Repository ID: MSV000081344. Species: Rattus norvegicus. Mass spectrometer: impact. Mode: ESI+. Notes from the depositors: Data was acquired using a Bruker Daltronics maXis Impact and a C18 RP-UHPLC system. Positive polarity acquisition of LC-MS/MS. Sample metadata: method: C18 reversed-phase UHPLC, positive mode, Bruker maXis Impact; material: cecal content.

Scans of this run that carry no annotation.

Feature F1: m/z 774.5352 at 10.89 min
Large [over 20%]: 774.532. Medium [5 to 20%]: 87.044 115.077 117.090 175.132 186.125 233.176 424.274 438.286 453.292 467.309 489.323 505.337 511.332 525.341 563.363 627.419 641.449 709.473 725.500 737.498 767.503.

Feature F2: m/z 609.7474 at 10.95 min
Large [over 20%]: 609.746. Medium [5 to 20%]: 107.968 282.278 310.303 380.747 389.247 447.290 467.313 563.366 565.571. Small [up to 5%]: 190.901 299.315 371.242 438.286 505.337.

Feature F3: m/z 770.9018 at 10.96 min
Large [over 20%]: 117.090 157.124 175.133 186.123 366.232 395.255 409.269 419.257 424.772 438.287 447.294 453.290 482.316 496.330 511.338 535.349 540.358 554.374 621.417 651.425 737.505 767.500.

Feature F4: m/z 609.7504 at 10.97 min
Large [over 20%]: 609.750. Medium [5 to 20%]: 107.967 282.280 310.311 327.337 447.298 505.326 563.380. Small [up to 5%]: 299.303 313.202 389.253 409.270 409.762 429.290.

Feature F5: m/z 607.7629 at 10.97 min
Large [over 20%]: 107.966 190.896 282.278 299.303 309.327 310.311 327.336 371.246 389.252 438.285 447.291 496.836 505.332 563.373 604.419 605.412.

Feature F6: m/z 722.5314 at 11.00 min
Large [over 20%]: 87.042 115.076 117.091 175.132 233.173 331.207 380.248 389.251 409.273 438.285 438.793 447.292 467.310 467.814 496.326 496.832 505.333 525.347 554.373 563.375 621.414 679.464.

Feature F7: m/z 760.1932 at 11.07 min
Large [over 20%]: 760.195. Medium [5 to 20%]: 87.043 99.081 117.090 175.133 351.223 402.257 409.269 431.277 438.289 438.792 447.294 460.300 460.806 467.309 467.810 489.323 518.346 554.372 576.390 607.404 706.804.

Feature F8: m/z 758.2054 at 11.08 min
Large [over 20%]: 115.075 117.090 157.122 175.133 186.125 389.250 402.257 409.267 431.273 431.783 433.274 438.282 447.296 460.302 467.306 489.320 496.335 518.342 621.432 679.466 737.497 756.510.

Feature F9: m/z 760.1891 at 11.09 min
Large [over 20%]: 760.192. Medium [5 to 20%]: 99.079 157.122 175.134 389.249 402.254 409.270 431.276 431.786 433.277 438.284 438.791 447.300 460.302 467.308 489.322 496.329 518.338 547.366 563.375 679.461 706.814.

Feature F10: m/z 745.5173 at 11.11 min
Large [over 20%]: 438.285 745.519. Medium [5 to 20%]: 117.089 175.132 380.245 389.251 409.263 438.784 447.293 467.306 496.328 496.837 505.334 525.349 525.849 554.367 563.381 621.418 679.457 680.466 737.506 738.511.

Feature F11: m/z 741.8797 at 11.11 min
Large [over 20%]: 117.090 175.132 186.123 233.173 380.246 389.250 409.269 409.767 438.289 447.299 467.308 467.811 496.326 496.830 505.335 525.349 554.366 554.871 563.375 621.417 679.464 737.499.

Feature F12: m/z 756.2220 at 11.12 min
Large [over 20%]: 117.091 186.123 233.173 380.249 409.273 431.280 433.274 447.290 460.299 467.312 489.324 496.332 505.338 518.344 525.350 547.371 554.369 563.375 607.405 621.421 665.446 737.503.

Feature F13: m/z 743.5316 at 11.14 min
Large [over 20%]: 117.091 157.101 175.132 186.122 233.175 380.242 389.250 409.266 438.293 438.796 447.299 467.311 467.812 496.331 505.336 525.356 554.372 563.378 621.419 679.460 737.504 740.498.

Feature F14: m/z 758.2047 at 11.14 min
Large [over 20%]: 87.044 117.092 175.133 186.125 380.253 409.270 431.284 433.276 438.289 447.291 460.305 467.308 489.319 518.341 525.351 549.361 554.371 563.372 737.510 755.515 755.847 756.181.

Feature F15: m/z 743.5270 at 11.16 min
Large [over 20%]: 115.075 117.090 157.120 175.131 186.123 380.247 389.246 409.269 438.289 438.796 447.290 467.307 496.328 505.334 525.353 525.858 554.879 563.376 583.395 621.416 679.458 737.506.

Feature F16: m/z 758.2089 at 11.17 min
Large [over 20%]: 99.079 117.089 175.131 313.200 373.245 431.278 433.277 438.291 447.288 460.304 491.322 496.330 505.335 518.835 563.375 706.822 723.483 737.500 755.522 755.847 756.179 756.482.

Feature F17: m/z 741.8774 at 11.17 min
Large [over 20%]: 117.090 157.122 175.133 186.125 233.172 244.163 380.247 389.250 409.266 438.287 438.793 447.290 467.309 496.330 505.334 525.355 554.369 563.377 621.418 679.453 737.503 738.511.

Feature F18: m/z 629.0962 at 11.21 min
Large [over 20%]: 629.098. Medium [5 to 20%]: 158.963 389.250 447.292 505.328. Small [up to 5%]: 90.975 115.075 117.090 226.951 285.007 299.062 313.200 371.234 380.249 409.270 438.292 438.786 496.321 554.376 563.371 564.384 621.413.

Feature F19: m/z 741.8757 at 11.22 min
Large [over 20%]: 117.090 157.119 175.134 313.200 380.246 389.248 409.268 438.290 438.790 447.295 467.309 496.330 496.832 505.331 525.349 525.857 554.376 563.379 583.393 621.418 679.461 737.498.

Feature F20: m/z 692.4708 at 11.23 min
Large [over 20%]: 190.903 692.471. Medium [5 to 20%]: 81.030 87.047 90.977 117.093 208.909 313.200 417.267 446.282 475.287 489.318 504.825 505.339 621.430 689.443. Small [up to 5%]: 186.125 191.901 284.810 359.723 447.283 525.348.

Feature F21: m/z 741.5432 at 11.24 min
Large [over 20%]: 115.075 117.091 175.133 233.173 342.220 380.247 389.250 409.269 409.768 438.286 447.295 467.311 496.330 496.831 505.336 525.353 554.369 563.379 583.395 621.417 679.462 737.501.

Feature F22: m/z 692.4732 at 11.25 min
Large [over 20%]: 190.902 692.473. Medium [5 to 20%]: 175.131 216.923 388.248 389.253 467.310 496.342 505.340 563.375. Small [up to 5%]: 107.966 117.090 679.449 680.467.

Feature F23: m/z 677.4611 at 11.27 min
Large [over 20%]: 677.463. Medium [5 to 20%]: 90.979 99.081 107.966 117.091 186.112 201.130 216.923 409.266 409.769 467.319 518.342 675.455.

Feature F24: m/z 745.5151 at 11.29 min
Large [over 20%]: 438.289 467.310 745.516. Medium [5 to 20%]: 117.090 351.227 380.248 380.747 389.249 409.265 409.770 438.792 447.292 496.331 496.832 505.336 525.351 554.376 554.878 563.377 621.421 679.462 737.505.

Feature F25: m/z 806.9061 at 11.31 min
Large [over 20%]: 117.090 157.119 162.996 175.130 186.124 380.248 389.251 402.269 417.269 446.286 475.309 487.326 496.328 525.344 563.371 678.967 695.452 737.497 795.542 796.540 804.542 804.883.

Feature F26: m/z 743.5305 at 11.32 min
Large [over 20%]: 117.091 175.132 380.248 389.251 409.266 438.289 438.789 447.293 467.311 496.330 496.834 505.332 525.353 554.376 563.376 621.422 679.462 737.502 738.508 740.836 741.172 741.508.

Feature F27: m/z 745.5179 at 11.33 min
Large [over 20%]: 467.310 745.518. Medium [5 to 20%]: 117.090 175.130 186.123 380.247 389.250 409.268 409.769 438.291 438.790 447.293 467.808 496.330 496.834 505.334 525.351 554.372 563.380 621.417 679.466 737.504.

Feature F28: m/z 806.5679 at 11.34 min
Large [over 20%]: 90.975 107.966 117.091 157.103 157.122 175.133 226.955 265.958 409.273 446.285 467.311 467.807 504.327 533.346 533.843 579.379 583.392 591.398 649.439 679.462 804.208 804.885.

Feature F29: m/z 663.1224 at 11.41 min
Large [over 20%]: 659.694 659.949 663.119. Medium [5 to 20%]: 107.968 117.092 158.964 226.952 433.277 467.812 489.326 659.445 660.193 660.448 660.692 661.448.

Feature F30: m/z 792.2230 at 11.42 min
Large [over 20%]: 117.089 157.103 157.123 158.961 226.951 233.173 361.221 395.244 438.274 447.302 467.311 477.299 505.341 511.327 540.361 709.475 744.848 745.183 745.519 789.539 789.871 790.197.

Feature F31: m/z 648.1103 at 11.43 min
Large [over 20%]: 648.108. Medium [5 to 20%]: 117.091 158.962 175.132 215.142 380.248 381.243 389.252 409.259 438.293 447.290 496.332 505.337 563.372 621.427. Small [up to 5%]: 313.193 380.741 467.315 467.811 525.344 526.870 554.364.

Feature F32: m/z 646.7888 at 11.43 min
Large [over 20%]: 117.090 175.134 215.143 313.189 331.207 342.219 380.236 389.256 409.269 438.284 438.786 447.293 448.301 467.312 496.324 505.330 525.354 525.846 563.384 583.383 621.410 622.411.

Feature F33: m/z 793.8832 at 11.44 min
Large [over 20%]: 793.879. Medium [5 to 20%]: 99.081 117.091 158.963 226.951 371.234 409.276 424.271 460.299 467.305 477.304 482.314 496.829 569.380 598.887 612.414 737.508 744.838 745.179 745.507 767.520 790.197.

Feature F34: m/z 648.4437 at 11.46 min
Large [over 20%]: 648.444. Medium [5 to 20%]: 117.090 158.963 389.249 409.265 447.294 467.311 505.338 621.413. Small [up to 5%]: 90.974 107.967 175.032 186.121 331.213 351.228 371.245 380.244 438.290 448.291 496.332 563.375 612.931.

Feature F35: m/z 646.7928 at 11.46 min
Large [over 20%]: 90.978 107.966 117.091 157.104 158.964 162.997 175.130 175.954 226.952 331.207 351.228 371.236 380.248 389.247 409.269 447.288 467.306 496.338 505.332 526.353 563.375 621.420.

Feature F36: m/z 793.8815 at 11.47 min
Large [over 20%]: 793.880. Medium [5 to 20%]: 117.090 215.144 226.952 233.173 419.261 453.294 496.337 511.834 540.356 563.375 621.417 744.845 745.179 745.511 790.210. Small [up to 5%]: 371.241 424.275 482.313 554.377 745.839 790.542.

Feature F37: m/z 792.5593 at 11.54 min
Large [over 20%]: 99.082 158.963 226.948 380.247 395.252 402.253 409.277 419.262 460.302 477.301 482.314 496.337 511.339 576.384 593.387 598.400 737.511 744.846 745.193 789.528 789.868 790.205.

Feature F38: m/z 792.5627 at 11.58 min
Large [over 20%]: 99.080 108.085 117.090 157.124 158.962 175.133 226.950 419.257 477.310 496.336 518.343 540.355 563.378 598.411 737.503 745.180 745.521 767.513 789.544 789.866 790.206 790.530.

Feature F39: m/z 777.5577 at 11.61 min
Large [over 20%]: 115.075 117.088 186.124 431.284 447.296 489.324 547.365 774.861 775.199 775.529 775.863. Medium [5 to 20%]: 157.122 175.133 226.952 373.242 409.265 433.281 438.281 505.338 563.378 576.388 745.856.

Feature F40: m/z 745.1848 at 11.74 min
Large [over 20%]: 745.181. Medium [5 to 20%]: 117.091 157.104 175.132 186.124 233.173 380.247 409.265 409.764 438.291 438.790 467.312 496.330 496.831 505.331 525.351 563.371 621.421 679.453 737.499 738.510. Small [up to 5%]: 680.461.

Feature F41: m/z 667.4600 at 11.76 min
Large [over 20%]: 226.951 667.456. Medium [5 to 20%]: 90.976 117.088 158.962 175.132 389.246 409.267 438.788 447.299 467.308 496.328 505.339 525.856 621.415. Small [up to 5%]: 115.073 227.953 233.176 409.771 467.811 554.372.

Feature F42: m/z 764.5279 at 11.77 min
Large [over 20%]: 226.952 764.527. Medium [5 to 20%]: 117.091 158.962 186.122 380.246 389.249 409.263 438.287 438.787 447.295 467.307 496.336 496.828 505.334 525.353 554.372 621.414 680.466 737.502 745.189 745.523.

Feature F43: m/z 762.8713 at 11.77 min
Large [over 20%]: 87.042 99.080 117.091 158.965 226.950 380.247 389.249 409.268 438.283 438.794 447.291 467.311 467.817 496.329 505.333 525.356 563.380 583.391 679.461 760.178 760.516 760.850.

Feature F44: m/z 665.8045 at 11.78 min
Large [over 20%]: 90.976 158.964 175.133 226.951 409.269 467.308 663.446. Medium [5 to 20%]: 117.090 351.223 371.233 380.244 447.297 467.817 496.836 505.341 563.377 621.416 662.778 662.943.

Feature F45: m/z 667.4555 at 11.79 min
Large [over 20%]: 226.950 667.456. Medium [5 to 20%]: 158.964 175.131 186.125 380.246 389.251 409.266 438.287 447.290 467.310 467.814 496.327 505.330 525.354 525.854 563.375 621.422 648.438. Small [up to 5%]: 90.977 117.090 294.940.

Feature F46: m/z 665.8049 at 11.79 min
Large [over 20%]: 90.975 117.090 158.963 175.134 226.951 233.172 389.251 438.287 447.291 505.332 506.340 563.380 663.433. Medium [5 to 20%]: 81.030 313.201 331.214 409.267 438.790 467.305 487.328 621.420 663.189.

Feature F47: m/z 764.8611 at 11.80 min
Large [over 20%]: 226.951 467.305 764.864. Medium [5 to 20%]: 99.080 117.090 313.197 380.246 389.251 409.269 409.765 438.286 447.294 496.327 496.839 525.352 525.852 554.374 563.373 583.388 621.423 680.463 737.501.

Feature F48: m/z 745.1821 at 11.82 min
Large [over 20%]: 745.179. Medium [5 to 20%]: 117.091 157.120 158.965 175.132 186.122 226.946 233.176 371.239 380.250 409.262 409.770 438.292 447.289 467.311 505.336 525.346 583.391 612.416 621.422 737.507 743.499.

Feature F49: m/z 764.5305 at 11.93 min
Large [over 20%]: 764.527. Medium [5 to 20%]: 175.132 186.124 226.951 313.199 409.267 438.287 438.792 467.310 467.812 496.332 496.831 505.337 554.371 563.380 621.419. Small [up to 5%]: 389.251 525.854 583.391 612.417 679.454 737.506.

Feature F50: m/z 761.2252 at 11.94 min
Large [over 20%]: 117.091 226.951 233.173 351.224 380.247 380.749 389.250 409.269 438.291 447.291 467.310 496.332 496.831 505.332 525.353 554.373 563.374 612.417 621.414 679.462 737.504 738.507.

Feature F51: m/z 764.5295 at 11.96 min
Large [over 20%]: 764.529. Medium [5 to 20%]: 117.090 186.124 226.951 380.241 389.249 409.266 438.294 438.787 447.292 467.309 467.810 496.328 505.338 525.348 525.854 554.372 563.376 621.416 679.457 737.506. Small [up to 5%]: 583.388.

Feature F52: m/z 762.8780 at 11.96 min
Large [over 20%]: 117.089 175.132 186.123 226.951 351.222 389.249 409.265 438.288 438.790 447.294 467.310 467.808 496.327 496.829 505.333 525.351 525.852 554.368 563.377 621.415 679.463 737.505.

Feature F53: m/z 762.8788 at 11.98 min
Large [over 20%]: 117.091 175.133 226.950 233.173 380.246 389.251 409.267 438.289 438.790 447.290 467.311 496.333 496.830 505.336 525.349 554.369 563.375 583.393 612.413 621.413 679.463 737.499.
